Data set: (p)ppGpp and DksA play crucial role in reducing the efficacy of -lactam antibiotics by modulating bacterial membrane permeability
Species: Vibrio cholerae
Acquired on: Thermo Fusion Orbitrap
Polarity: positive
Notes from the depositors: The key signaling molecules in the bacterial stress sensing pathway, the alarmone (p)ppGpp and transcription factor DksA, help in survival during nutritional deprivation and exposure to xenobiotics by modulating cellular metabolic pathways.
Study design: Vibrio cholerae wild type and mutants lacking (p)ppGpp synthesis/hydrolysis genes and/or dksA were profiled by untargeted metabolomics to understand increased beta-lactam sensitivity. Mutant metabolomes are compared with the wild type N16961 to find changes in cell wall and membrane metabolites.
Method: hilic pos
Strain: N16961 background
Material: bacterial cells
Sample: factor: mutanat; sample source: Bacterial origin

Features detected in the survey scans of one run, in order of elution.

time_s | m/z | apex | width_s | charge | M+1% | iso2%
134 | 127.0503 | 1.2e4 | 9 | - | - | -
134 | 346.2337 | 1.1e4 | 14 | - | - | -
134 | 219.2086 | 1.1e4 | 9 | - | - | -
134 | 625.9935 | 5.6e3 | 23 | - | - | -
134 | 248.1857 | 5.4e3 | 11 | - | - | -
134 | 146.0812 | 5.2e3 | 28 | - | - | -
135 | 416.2150 | 7.4e4 | 7 | - | - | -
135 | 775.8551 | 7.3e4 | 7 | - | - | -
135 | 773.8581 | 6.1e4 | 7 | - | - | -
135 | 777.8523 | 6.0e4 | 7 | - | - | -
135 | 434.3127 | 6.0e4 | 7 | - | - | -
135 | 758.9200 | 5.7e4 | 7 | - | - | -
135 | 750.9316 | 5.1e4 | 7 | - | - | -
135 | 360.2017 | 4.1e4 | 9 | - | - | -
135 | 779.8495 | 3.9e4 | 5 | - | - | -
135 | 760.9172 | 2.8e4 | 5 | - | - | -
135 | 771.8611 | 2.7e4 | 5 | - | - | -
135 | 738.9518 | 2.2e4 | 5 | - | - | -
135 | 230.2479 | 1.7e4 | 9 | - | - | -
135 | 111.0554 | 1.5e4 | 51 | - | - | -
135 | 326.3782 | 1.1e4 | 7 | - | - | -
135 | 72.0809 | 8.6e3 | 20 | - | - | -
135 | 229.0642 | 8.6e3 | 11 | - | - | -
135 | 173.0921 | 7.4e3 | 48 | - | - | -
135 | 662.4758 | 6.1e3 | 19 | - | - | -
137 | 796.7845 | 5.0e4 | 7 | - | - | -
137 | 798.7817 | 4.3e4 | 7 | - | - | -
137 | 235.1190 | 4.1e4 | 12 | - | - | -
137 | 817.7139 | 3.7e4 | 7 | - | - | -
137 | 794.7875 | 3.5e4 | 7 | - | - | -
137 | 819.7112 | 3.4e4 | 7 | - | - | -
137 | 815.7169 | 3.0e4 | 7 | - | - | -
137 | 840.6408 | 2.5e4 | 9 | - | - | -
137 | 838.6434 | 2.5e4 | 7 | - | - | -
137 | 859.5728 | 2.3e4 | 7 | - | - | -
137 | 258.1085 | 2.1e4 | 14 | - | - | -
137 | 822.6690 | 2.0e4 | 11 | - | - | -
137 | 842.6380 | 2.0e4 | 5 | - | - | -
137 | 836.6461 | 2.0e4 | 7 | - | - | -
137 | 845.5958 | 1.8e4 | 7 | - | - | -
137 | 307.0821 | 1.7e4 | 7 | - | - | -
137 | 861.5704 | 1.7e4 | 5 | - | - | -
137 | 857.5752 | 1.7e4 | 7 | - | - | -
137 | 824.6660 | 1.7e4 | 5 | - | - | -
137 | 801.7400 | 1.7e4 | 9 | - | - | -
137 | 821.7083 | 1.6e4 | 5 | - | - | -
137 | 843.5986 | 1.5e4 | 5 | - | - | -
137 | 866.5249 | 1.3e4 | 11 | - | - | -
137 | 864.5285 | 1.2e4 | 12 | - | - | -
137 | 834.6490 | 1.2e4 | 11 | - | - | -
137 | 820.6721 | 1.1e4 | 11 | - | - | -
137 | 880.5022 | 1.1e4 | 12 | - | - | -
137 | 717.5263 | 7.7e3 | 23 | - | - | -
137 | 424.2462 | 6.9e3 | 14 | - | - | -
137 | 883.4602 | 6.2e3 | 11 | - | - | -
137 | 172.1526 | 5.3e3 | 18 | - | - | -
139 | 302.2075 | 5.4e4 | 14 | 1 | 20 | -
139 | 302.0637 | 4.3e4 | 9 | - | - | -
139 | 178.9508 | 2.5e4 | 9 | - | - | -
139 | 96.9219 | 1.9e4 | 49 | - | - | -
139 | 124.0223 | 1.7e4 | 7 | - | - | -
139 | 170.0482 | 1.3e4 | 9 | - | - | -
139 | 123.9587 | 1.3e4 | 7 | - | - | -
139 | 903.4288 | 1.0e4 | 11 | - | - | -
139 | 884.4969 | 8.9e3 | 11 | - | - | -
139 | 901.4316 | 8.7e3 | 11 | - | - | -
139 | 452.3219 | 8.4e3 | 37 | - | - | -
139 | 172.8514 | 8.4e3 | 11 | - | - | -
139 | 906.3868 | 7.9e3 | 9 | - | - | -
139 | 98.9189 | 7.1e3 | 48 | - | - | -
139 | 602.4703 | 7.1e3 | 7 | - | - | -
139 | 70.0653 | 6.9e3 | 11 | - | - | -
139 | 116.0165 | 6.3e3 | 120 | - | - | -
139 | 922.3607 | 6.3e3 | 9 | - | - | -
139 | 306.2428 | 5.5e3 | 32 | - | - | -
141 | 336.6907 | 7.2e4 | 18 | - | - | -
141 | 262.7580 | 6.9e4 | 35 | - | - | -
141 | 260.7609 | 6.8e4 | 35 | - | - | -
141 | 538.2437 | 5.2e4 | 9 | - | - | -
141 | 114.8939 | 4.7e4 | 39 | - | - | -
141 | 338.6880 | 4.2e4 | 35 | - | - | -
141 | 410.6233 | 4.0e4 | 12 | - | - | -
141 | 125.0364 | 3.5e4 | 9 | - | - | -
141 | 244.7869 | 3.3e4 | 16 | - | - | -
141 | 412.6206 | 3.3e4 | 12 | - | - | -
141 | 186.8283 | 3.2e4 | 16 | - | - | -
141 | 394.6494 | 3.2e4 | 12 | - | - | -
141 | 470.5792 | 3.2e4 | 32 | - | - | -
141 | 246.7840 | 3.0e4 | 37 | - | - | -
141 | 486.5532 | 2.7e4 | 14 | - | - | -
141 | 484.5559 | 2.6e4 | 14 | - | - | -
141 | 199.9511 | 2.6e4 | 9 | - | - | -
141 | 318.7196 | 2.5e4 | 18 | - | - | -
141 | 188.8252 | 2.3e4 | 16 | - | - | -
141 | 119.0605 | 2.1e4 | 11 | - | - | -
141 | 161.9952 | 2.1e4 | 9 | - | - | -
141 | 488.5506 | 2.0e4 | 14 | - | - | -
141 | 544.5117 | 2.0e4 | 12 | - | - | -
141 | 392.6521 | 1.9e4 | 14 | - | - | -
141 | 340.6854 | 1.8e4 | 14 | - | - | -
141 | 116.8910 | 1.7e4 | 18 | - | - | -
141 | 560.4856 | 1.6e4 | 9 | - | - | -
141 | 340.1635 | 1.6e4 | 9 | - | - | -
141 | 123.6731 | 1.5e4 | 7 | - | - | -
141 | 542.5144 | 1.5e4 | 12 | - | - | -
141 | 363.7096 | 1.5e4 | 19 | - | - | -
141 | 287.2694 | 1.4e4 | 11 | - | - | -
141 | 546.5091 | 1.4e4 | 11 | - | - | -
141 | 466.5847 | 1.3e4 | 14 | - | - | -
141 | 143.0816 | 1.3e4 | 14 | - | - | -
141 | 562.4833 | 1.2e4 | 7 | - | - | -
141 | 398.6441 | 1.2e4 | 14 | - | - | -
141 | 342.2388 | 1.2e4 | 26 | - | - | -
141 | 558.4884 | 1.2e4 | 9 | - | - | -
141 | 620.4418 | 1.2e4 | 11 | - | - | -
141 | 378.6754 | 1.1e4 | 12 | - | - | -
141 | 634.4183 | 1.1e4 | 7 | - | - | -
141 | 618.4446 | 1.1e4 | 11 | - | - | -
141 | 456.6025 | 9.4e3 | 28 | - | - | -
141 | 694.3740 | 9.4e3 | 9 | - | - | -
141 | 692.3771 | 9.3e3 | 7 | - | - | -
141 | 266.7530 | 8.6e3 | 28 | - | - | -
141 | 96.0445 | 8.5e3 | 7 | - | - | -
141 | 528.5379 | 8.5e3 | 11 | - | - | -
141 | 381.2173 | 7.8e3 | 25 | - | - | -
141 | 255.2431 | 7.0e3 | 67 | - | - | -
141 | 302.2326 | 6.2e3 | 21 | - | - | -
141 | 664.4573 | 6.1e3 | 21 | - | - | -
141 | 302.7456 | 6.0e3 | 11 | - | - | -
141 | 423.6656 | 5.7e3 | 7 | - | - | -
141 | 359.9836 | 5.6e3 | 16 | - | - | -
141 | 374.3630 | 5.3e3 | 16 | - | - | -
142 | 334.6935 | 4.1e4 | 16 | - | - | -
142 | 264.7554 | 2.8e4 | 37 | - | - | -
142 | 468.5819 | 2.7e4 | 35 | - | - | -
142 | 396.6467 | 2.5e4 | 14 | - | - | -
142 | 258.2792 | 2.2e4 | 11 | - | - | -
142 | 472.5766 | 2.0e4 | 37 | - | - | -
142 | 408.6261 | 1.8e4 | 11 | - | - | -
142 | 150.0775 | 1.5e4 | 16 | - | - | -
142 | 258.1701 | 1.5e4 | 34 | - | - | -
142 | 216.1594 | 1.4e4 | 25 | - | - | -
142 | 452.6080 | 1.2e4 | 34 | - | - | -
142 | 505.1836 | 1.2e4 | 25 | - | - | -
142 | 361.7124 | 1.1e4 | 34 | - | - | -
142 | 482.5586 | 1.1e4 | 16 | - | - | -
142 | 193.1084 | 1.1e4 | 14 | - | - | -
142 | 195.1129 | 1.1e4 | 7 | - | - | -
142 | 297.2174 | 1.1e4 | 25 | - | - | -
142 | 248.7814 | 1.0e4 | 34 | - | - | -
142 | 365.7073 | 1.0e4 | 9 | - | - | -
142 | 437.6423 | 1.0e4 | 11 | - | - | -
142 | 304.7428 | 9.9e3 | 12 | - | - | -
142 | 345.7385 | 9.7e3 | 14 | - | - | -
142 | 454.6052 | 9.6e3 | 34 | - | - | -
142 | 564.3380 | 9.6e3 | 120 | - | - | -
142 | 721.5066 | 8.8e3 | 14 | - | - | -
142 | 170.8544 | 8.5e3 | 14 | - | - | -
142 | 497.5982 | 8.3e3 | 11 | - | - | -
142 | 474.5740 | 7.8e3 | 18 | - | - | -
142 | 295.1653 | 7.3e3 | 11 | - | - | -
142 | 337.3143 | 6.8e3 | 32 | - | - | -
142 | 324.7114 | 6.6e3 | 16 | - | - | -
142 | 537.1659 | 6.3e3 | 21 | - | - | -
142 | 282.2793 | 6.1e3 | 30 | - | - | -
142 | 548.5065 | 5.7e3 | 7 | - | - | -
142 | 435.6451 | 5.4e3 | 9 | - | - | -
142 | 578.3172 | 5.2e3 | 20 | - | - | -
144 | 218.1751 | 4.4e4 | 23 | - | - | -
144 | 320.7167 | 3.8e4 | 16 | - | - | -
144 | 322.7140 | 2.1e4 | 25 | - | - | -
144 | 261.0371 | 1.6e4 | 12 | - | - | -
144 | 214.2530 | 1.4e4 | 7 | - | - | -
144 | 414.6180 | 1.4e4 | 12 | - | - | -
144 | 138.0550 | 1.3e4 | 7 | - | - | -
144 | 395.3997 | 1.3e4 | 9 | - | - | -
144 | 408.9024 | 1.0e4 | 12 | - | - | -
144 | 380.6725 | 1.0e4 | 12 | - | - | -
144 | 410.8996 | 1.0e4 | 11 | - | - | -
144 | 616.4471 | 8.3e3 | 11 | - | - | -
146 | 348.0916 | 2.4e4 | 26 | - | - | -
146 | 285.2901 | 1.8e4 | 11 | - | - | -
146 | 326.0377 | 1.5e4 | 11 | - | - | -
146 | 475.9540 | 1.5e4 | 26 | - | - | -
146 | 422.0241 | 1.2e4 | 26 | - | - | -
146 | 248.2221 | 1.1e4 | 12 | - | - | -
146 | 679.5116 | 1.1e4 | 21 | - | - | -
146 | 384.1627 | 1.0e4 | 23 | - | - | -
146 | 347.7358 | 9.8e3 | 18 | - | - | -
146 | 413.2171 | 7.9e3 | 159 | - | - | -
146 | 513.9279 | 7.3e3 | 23 | - | - | -
146 | 283.2245 | 7.1e3 | 37 | - | - | -
146 | 199.1693 | 6.6e3 | 85 | - | - | -
146 | 187.1263 | 6.5e3 | 35 | - | - | -
146 | 276.2534 | 6.4e3 | 103 | - | - | -
146 | 490.5479 | 5.7e3 | 12 | - | - | -
146 | 357.2402 | 5.2e3 | 44 | - | - | -
148 | 152.0567 | 4.4e4 | 28 | - | - | -
148 | 271.0748 | 1.4e4 | 12 | - | - | -
148 | 587.8606 | 8.7e3 | 23 | - | - | -
